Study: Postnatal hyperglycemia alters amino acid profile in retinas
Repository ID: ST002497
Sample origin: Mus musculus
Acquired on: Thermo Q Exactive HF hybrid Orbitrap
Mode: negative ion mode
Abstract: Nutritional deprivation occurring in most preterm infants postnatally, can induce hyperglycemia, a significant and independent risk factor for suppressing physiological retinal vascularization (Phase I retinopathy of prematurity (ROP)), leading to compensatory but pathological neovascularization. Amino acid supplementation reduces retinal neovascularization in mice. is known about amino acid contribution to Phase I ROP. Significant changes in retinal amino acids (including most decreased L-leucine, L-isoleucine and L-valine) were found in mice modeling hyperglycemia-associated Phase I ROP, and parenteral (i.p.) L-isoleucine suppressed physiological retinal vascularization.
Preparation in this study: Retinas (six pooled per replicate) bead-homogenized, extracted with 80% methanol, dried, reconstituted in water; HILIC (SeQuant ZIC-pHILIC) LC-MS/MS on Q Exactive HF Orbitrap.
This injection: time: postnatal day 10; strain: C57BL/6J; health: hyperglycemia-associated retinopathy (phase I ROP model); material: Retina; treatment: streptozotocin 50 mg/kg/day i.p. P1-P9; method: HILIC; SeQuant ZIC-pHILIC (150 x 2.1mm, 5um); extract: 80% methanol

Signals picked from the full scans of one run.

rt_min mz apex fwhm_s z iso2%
13.48 272.9236 4.8e4 24 - -
13.48 125.0233 3.2e4 15 - -
13.48 175.9455 2.1e4 28 - -
13.48 283.0296 2.0e4 17 - -
13.48 141.0182 1.9e4 14 - -
13.48 422.0261 1.8e4 10 - -
13.50 369.9766 1.5e5 11 - -
13.50 319.0368 1.3e5 14 1 -
13.50 359.1194 8.3e4 13 1 -
13.50 355.0102 6.3e4 18 - -
13.50 252.9239 6.1e4 24 - -
13.50 276.0067 4.7e4 12 - -
13.50 480.0219 3.6e4 11 - -
13.50 181.0133 3.2e4 14 - -
13.50 367.1052 3.0e4 12 - -
13.50 255.9125 2.9e4 24 - -
13.50 99.0075 2.9e4 32 - -
13.50 242.0334 2.9e4 14 - -
13.50 207.0670 2.7e4 17 - -
13.50 362.9961 2.4e4 12 - -
13.50 260.1249 2.3e4 12 - -
13.50 235.0131 2.3e4 17 - -
13.50 308.9781 2.0e4 8 - -
13.50 173.0082 1.8e4 28 - -
13.52 314.8799 5.5e4 29 - -
13.52 415.0756 4.6e4 11 - -
13.52 134.0461 2.1e4 181 - -
13.52 320.9966 2.1e4 21 - -
13.52 425.0380 2.0e4 20 - -
13.52 219.0480 1.9e4 14 - -
13.52 270.9858 1.9e4 24 - -
13.55 317.0987 6.6e4 12 1 -
13.57 182.9960 1.2e5 14 - -
13.57 579.9870 2.4e4 18 - -
13.57 234.9131 2.0e4 22 - -
13.57 79.9562 1.9e4 15 - -
13.59 460.0277 1.9e5 12 - -
13.59 481.0502 1.0e5 15 1 -
13.59 293.9689 9.3e4 12 - -
13.59 403.1468 4.5e4 12 - -
